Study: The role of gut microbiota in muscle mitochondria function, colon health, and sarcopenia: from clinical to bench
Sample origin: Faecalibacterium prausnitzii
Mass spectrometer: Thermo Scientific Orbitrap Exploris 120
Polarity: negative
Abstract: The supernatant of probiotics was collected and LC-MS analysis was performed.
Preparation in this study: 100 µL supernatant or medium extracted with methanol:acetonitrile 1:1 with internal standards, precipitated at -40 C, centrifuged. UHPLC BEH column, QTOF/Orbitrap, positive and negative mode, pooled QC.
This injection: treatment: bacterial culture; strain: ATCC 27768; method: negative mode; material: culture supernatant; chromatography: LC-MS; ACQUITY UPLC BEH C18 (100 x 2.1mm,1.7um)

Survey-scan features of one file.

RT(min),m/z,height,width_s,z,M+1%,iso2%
3.85,305.1,9.4e5,3,-,-,-
3.85,272.1,9.2e5,3,-,-,-
3.85,276.1,8.6e5,3,1,26,-
3.85,417.2,7.7e5,3,1,45,-
3.85,260.1,7.6e5,5,-,-,-
3.85,303.1,7.3e5,5,-,-,-
3.85,669.3,7.0e5,3,-,-,-
3.85,856.4,6.6e5,3,1,55,-
3.85,504.2,6.2e5,4,-,-,-
3.85,650.3,5.8e5,3,-,-,-
3.85,543.2,5.5e5,3,1,53,-
3.85,498.3,5.2e5,4,-,-,-
3.85,835.4,4.3e5,3,1,68,-
3.85,472.2,4.2e5,3,-,-,-
3.85,442.2,3.3e5,6,-,-,-
3.85,274.6,3.3e5,4,-,-,-
3.86,264.1,2.8e6,3,-,-,-
3.86,314.1,2.7e6,3,-,-,-
3.86,204.1,2.5e6,4,-,-,-
3.86,329.1,2.4e6,4,1,13,27
3.86,168.0,1.5e6,3,-,-,-
3.86,186.0,1.2e6,3,-,-,-
3.86,345.1,9.2e5,3,-,-,-
3.86,152.1,9.1e5,3,-,-,-
3.86,634.8,8.8e5,3,-,-,-
3.86,321.1,8.1e5,3,-,-,-
3.86,635.3,7.3e5,3,-,-,-
3.86,266.1,6.5e5,4,-,-,-
3.86,286.1,6.0e5,3,-,-,-
3.86,311.1,4.8e5,4,-,-,-
3.86,549.2,2.9e5,5,-,-,-
3.86,508.2,2.4e5,8,-,-,-
3.86,509.2,1.6e5,5,-,-,-
3.86,292.1,1.3e5,3,-,-,-
3.87,418.1,2.3e6,3,1,41,-
3.87,199.1,2.3e6,4,-,-,-
3.87,415.1,2.1e6,3,-,-,-
3.87,201.1,1.8e6,3,-,-,-
3.87,355.1,1.7e6,3,-,-,-
3.87,362.1,1.5e6,3,-,-,-
3.87,502.2,1.5e6,4,-,-,-
3.87,393.2,1.4e6,3,1,15,-
3.87,429.2,1.0e6,7,-,-,-
3.87,190.0,9.5e5,5,-,-,-
3.87,354.1,9.4e5,5,-,-,-
3.87,225.1,6.2e5,2,-,-,-
3.87,76.1,5.2e5,3,-,-,-
3.87,291.1,3.7e5,3,-,-,-
3.87,219.1,3.7e5,5,-,-,-
3.87,714.3,3.6e5,3,-,-,-
3.87,715.3,3.3e5,3,-,-,-
3.87,278.1,3.3e5,5,-,-,-
3.87,192.0,2.7e5,7,-,-,-
3.87,464.2,2.2e5,7,-,-,-
3.87,721.3,1.8e5,9,-,-,-
3.88,318.1,2.0e6,4,-,-,-
3.88,765.3,7.1e5,3,-,-,-
3.88,200.1,5.8e5,3,-,-,-
3.88,768.3,4.8e5,4,-,-,-
3.88,486.2,2.6e5,12,-,-,-
3.89,543.2,7.4e5,4,-,-,-
3.89,792.3,7.0e5,3,1,36,-
3.89,383.7,6.8e5,4,-,-,-
3.89,825.4,3.6e5,4,-,-,-
3.89,701.3,3.4e5,5,-,-,-
3.89,841.4,2.9e5,3,-,-,-
3.89,618.3,1.9e5,7,-,-,-
3.90,589.2,2.7e6,3,1,27,-
3.90,683.2,2.5e6,2,-,-,-
3.90,384.1,2.4e6,3,-,-,-
3.90,290.1,1.9e6,3,1,15,-
3.90,443.2,1.9e6,6,-,-,-
3.90,224.1,1.5e6,3,-,-,-
3.90,287.1,1.2e6,3,-,-,-
3.90,71.0,1.2e6,4,-,-,-
3.90,570.2,1.1e6,3,1,30,-
3.90,496.1,9.6e5,3,-,-,-
3.90,743.2,9.3e5,2,-,-,-
3.90,573.2,6.7e5,3,-,-,-
3.90,517.2,6.2e5,3,-,-,-
3.90,838.3,4.9e5,3,-,-,-
3.90,513.2,4.2e5,3,-,-,-
3.90,237.0,4.2e5,7,-,-,-
3.90,381.2,3.5e5,8,-,-,-
3.90,180.1,3.0e5,7,-,-,-
3.90,621.2,3.0e5,2,-,-,-
3.90,763.3,2.9e5,4,-,-,-
3.90,309.0,2.7e5,3,-,-,-
3.90,605.2,1.6e5,3,-,-,-
3.91,460.2,1.9e6,3,1,23,-
3.91,457.2,1.5e6,5,1,23,-
3.91,373.1,1.3e6,3,-,-,-
3.91,735.8,7.9e5,3,-,-,-
3.91,483.1,6.5e5,4,-,-,-
3.91,968.0,6.5e5,5,-,-,-
3.91,279.6,6.4e5,3,-,-,-
3.91,503.2,5.6e5,5,-,-,-
3.91,736.3,5.3e5,3,-,-,-
3.91,655.3,5.1e5,5,-,-,-
3.91,865.4,5.1e5,3,-,-,-
3.91,967.5,4.7e5,5,1,83,-
3.91,747.3,4.4e5,3,-,-,-
3.91,246.1,4.0e5,5,-,-,-
3.91,284.6,3.0e5,4,-,-,-
3.91,639.2,2.9e5,3,-,-,-
3.92,663.3,2.6e6,3,1,31,11
3.92,452.2,2.2e6,3,-,-,-
3.92,663.8,2.0e6,3,1,26,-
3.92,145.0,1.6e6,5,-,-,-
3.92,336.0,9.5e5,3,-,-,-
3.92,728.8,7.2e5,4,1,44,-
3.92,905.4,7.0e5,3,-,-,-
3.92,729.3,6.5e5,3,-,-,-
3.92,688.2,6.0e5,4,-,-,-
3.92,276.1,5.9e5,4,-,-,-
3.92,203.0,4.2e5,3,-,-,-
3.92,400.2,3.5e5,10,-,-,-
3.92,300.1,2.4e5,3,-,-,-
3.92,694.3,2.4e5,4,-,-,-
3.92,235.0,1.8e5,3,-,-,-
3.92,525.3,1.7e5,5,-,-,-
3.92,461.7,1.4e5,5,-,-,-
3.94,646.3,2.6e6,3,1,35,-
3.94,866.4,2.1e6,3,1,44,12
3.94,382.1,1.9e6,4,-,-,-
3.94,433.2,1.8e6,3,-,-,-
3.94,383.1,1.7e6,4,-,-,-
3.94,304.5,1.3e6,3,-,-,-
3.94,363.2,1.2e6,3,-,-,-
3.94,249.1,1.2e6,3,-,-,-
3.94,322.6,1.2e6,3,-,-,-
3.94,344.1,1.1e6,3,-,-,-
3.94,727.3,1.0e6,2,-,-,-
3.94,452.7,8.7e5,3,-,-,-
3.94,610.1,7.1e5,3,-,-,-
3.94,558.2,5.4e5,4,-,-,-
3.94,584.3,4.6e5,7,-,-,-
3.94,363.7,4.2e5,2,-,-,-
3.94,450.1,2.9e5,2,-,-,-
3.94,547.8,1.7e5,3,-,-,-
3.94,349.1,1.7e5,7,-,-,-
3.94,798.4,1.6e5,7,-,-,-
3.95,720.3,1.4e6,4,1,36,-
3.95,720.8,1.2e6,3,-,-,-
3.95,431.1,1.1e6,11,-,-,-
3.95,317.1,7.7e5,4,-,-,-
3.95,343.7,6.7e5,5,-,-,-
3.95,255.2,5.3e5,7,-,-,-
3.95,301.1,5.2e5,4,-,-,-
3.95,392.1,4.7e5,5,-,-,-
3.95,740.4,3.2e5,3,-,-,-
3.95,471.1,3.2e5,3,-,-,-
3.95,482.2,2.7e5,3,-,-,-
3.95,435.2,2.6e5,3,-,-,-
3.95,422.2,2.0e5,3,-,-,-
3.95,760.4,2.0e5,3,-,-,-
3.95,616.3,1.5e5,9,-,-,-
3.95,529.2,1.3e5,5,-,-,-
3.95,742.3,1.3e5,7,-,-,-
3.96,188.0,7.4e5,3,-,-,-
3.96,325.0,4.9e5,4,-,-,-
3.96,173.1,4.5e5,4,-,-,-
3.96,515.2,4.3e5,3,-,-,-
3.96,598.3,4.2e5,3,-,-,-
3.96,749.3,2.9e5,3,-,-,-
3.96,601.3,2.1e5,5,-,-,-
3.96,306.1,2.0e5,5,-,-,-
3.96,480.2,1.7e5,6,-,-,-
3.96,479.9,1.7e5,3,-,-,-
3.96,338.1,1.7e5,3,-,-,-
3.96,641.3,1.6e5,5,-,-,-
3.96,196.0,1.4e5,3,-,-,-
3.97,324.5,1.5e6,4,-,-,-
3.97,223.0,1.4e6,3,-,-,-
3.97,385.1,1.1e6,3,-,-,-
3.97,202.1,9.4e5,3,-,-,-
3.97,1134.7,9.2e5,3,1,61,29
3.97,189.1,9.1e5,3,-,-,-
3.97,199.1,5.6e5,3,1,20,-
3.97,702.3,5.4e5,3,1,47,-
3.97,438.6,5.0e5,3,-,-,-
3.97,513.2,4.8e5,4,-,-,-
3.97,420.2,4.6e5,7,-,-,-
3.97,587.3,4.1e5,4,-,-,-
3.97,420.7,3.1e5,3,-,-,-
3.97,314.6,2.5e5,4,-,-,-
3.97,376.1,1.9e5,4,-,-,-
3.97,551.2,1.6e5,5,-,-,-
3.97,205.0,1.4e5,6,-,-,-
3.97,153.0,1.1e5,5,-,-,-
3.98,688.3,2.5e6,4,1,36,-
3.98,473.2,2.5e6,9,-,-,-
3.98,611.2,1.5e6,3,-,-,-
3.98,304.1,8.9e5,5,-,-,-
3.98,266.1,6.8e5,3,-,-,-
3.98,283.1,6.4e5,3,-,-,-
3.98,546.2,5.2e5,3,-,-,-
3.98,658.3,4.8e5,3,1,37,-
3.98,350.7,4.4e5,3,-,-,-
3.98,293.1,3.8e5,3,-,-,-
